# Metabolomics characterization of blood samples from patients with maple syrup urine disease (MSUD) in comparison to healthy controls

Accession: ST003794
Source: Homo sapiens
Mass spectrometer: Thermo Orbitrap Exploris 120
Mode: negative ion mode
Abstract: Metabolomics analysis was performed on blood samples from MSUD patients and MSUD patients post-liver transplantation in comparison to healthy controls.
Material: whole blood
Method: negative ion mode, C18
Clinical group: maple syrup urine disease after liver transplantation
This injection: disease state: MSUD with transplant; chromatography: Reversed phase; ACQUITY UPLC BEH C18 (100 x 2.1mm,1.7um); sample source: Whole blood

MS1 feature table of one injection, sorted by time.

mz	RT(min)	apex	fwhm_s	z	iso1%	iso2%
234.064	1.89	1.7e5	3	2	29	-
399.221	1.89	1.4e5	5	-	-	-
143.108	1.89	1.4e5	4	-	-	-
239.067	1.89	1.4e5	2	-	-	-
270.207	1.89	8.2e4	2	-	-	-
134.895	1.89	4.5e5	4	-	-	-
318.980	1.89	4.1e5	2	-	-	-
362.970	1.89	3.8e5	2	-	-	-
251.096	1.89	8.3e4	2	-	-	-
469.136	1.89	7.9e4	4	-	-	-
287.150	1.89	6.5e4	5	-	-	-
98.939	1.90	5.1e5	3	-	-	-
495.297	1.90	8.2e4	2	-	-	-
206.941	1.90	8.2e4	6	-	-	-
224.166	1.90	5.0e4	2	-	-	-
273.171	1.90	4.9e4	2	-	-	-
236.105	1.90	4.6e4	2	-	-	-
293.176	1.90	6.4e5	2	1	20	-
262.038	1.90	2.0e5	24	-	-	-
559.179	1.90	5.2e4	3	-	-	-
221.155	1.90	5.1e4	1	-	-	-
597.236	1.90	4.2e4	4	-	-	-
167.108	1.91	1.3e5	3	-	-	-
242.070	1.91	7.5e4	5	-	-	-
285.878	1.91	5.4e4	13	-	-	-
469.099	1.91	4.5e4	4	-	-	-
294.620	1.91	4.4e4	1	-	-	-
540.945	1.91	1.5e5	10	-	-	-
309.171	1.91	7.5e4	2	-	-	-
353.233	1.91	6.8e4	7	-	-	-
267.160	1.91	5.6e4	4	-	-	-
164.072	1.91	2.1e5	3	-	-	-
541.205	1.91	1.1e5	3	-	-	-
261.042	1.91	1.0e5	16	-	-	-
260.861	1.91	9.4e4	11	-	-	-
232.974	1.91	5.3e4	14	-	-	-
483.152	1.92	4.2e5	3	1	24	14
172.957	1.92	1.3e5	18	-	-	-
394.976	1.92	9.8e4	2	-	-	-
395.190	1.92	7.7e4	1	-	-	-
505.134	1.92	5.9e4	3	-	-	-
149.048	1.92	4.2e4	1	-	-	-
227.165	1.92	2.2e5	5	1	17	-
307.189	1.92	1.7e5	2	-	-	-
417.156	1.92	1.7e5	4	1	27	-
680.036	1.92	1.6e5	2	-	-	-
247.072	1.92	1.2e5	3	-	-	-
351.218	1.92	1.1e5	11	-	-	-
100.931	1.92	1.0e5	2	-	-	-
385.133	1.92	9.8e4	2	-	-	-
673.187	1.92	9.6e4	3	-	-	-
478.198	1.92	9.6e4	2	1	41	-
209.118	1.92	7.8e4	2	-	-	-
495.152	1.92	7.5e4	3	-	-	-
142.944	1.92	6.7e4	21	-	-	-
350.940	1.92	5.7e4	9	-	-	-
329.214	1.92	4.5e4	2	-	-	-
404.123	1.92	4.3e4	3	-	-	-
412.967	1.93	7.5e5	2	1	9	-
368.977	1.93	4.4e5	2	-	-	-
202.857	1.93	2.8e5	13	-	-	-
99.926	1.93	1.7e5	2	-	-	-
188.967	1.93	1.2e5	15	-	-	-
477.177	1.93	1.0e5	3	-	-	-
284.223	1.93	1.0e5	3	-	-	-
283.192	1.93	8.9e4	5	-	-	-
402.146	1.93	7.9e4	1	-	-	-
401.148	1.93	6.3e4	1	-	-	-
113.926	1.93	5.6e4	23	-	-	-
287.186	1.93	5.5e4	5	-	-	-
518.991	1.93	5.4e4	2	-	-	-
581.241	1.93	5.4e4	5	-	-	-
225.150	1.93	5.2e4	9	-	-	-
463.161	1.93	4.6e4	2	-	-	-
322.947	1.93	4.5e4	11	-	-	-
117.919	1.93	4.5e4	11	-	-	-
480.151	1.93	4.4e4	1	-	-	-
216.854	1.93	5.0e5	15	-	-	-
128.950	1.93	4.9e5	11	-	-	-
239.129	1.93	2.4e5	3	-	-	-
507.224	1.93	1.2e5	3	1	33	-
493.244	1.93	7.8e4	2	-	-	-
541.945	1.93	7.0e4	7	-	-	-
369.051	1.93	6.1e4	2	-	-	-
305.049	1.93	5.3e4	5	-	-	-
295.192	1.93	4.5e4	6	-	-	-
286.202	1.93	4.3e4	5	-	-	-
173.955	1.94	5.3e5	19	-	-	-
158.941	1.94	3.1e5	4	-	-	-
217.962	1.94	2.6e5	17	-	-	-
136.892	1.94	2.5e5	14	-	-	-
175.951	1.94	2.2e5	20	-	-	-
159.118	1.94	1.7e5	2	-	-	-
135.895	1.94	1.0e5	12	-	-	-
214.859	1.94	6.8e4	15	-	-	-
341.197	1.94	5.9e4	11	-	-	-
287.127	1.94	5.6e4	2	-	-	-
320.061	1.94	4.2e4	11	-	-	-
555.221	1.94	6.2e5	4	1	26	10
243.197	1.94	4.5e5	2	1	12	-
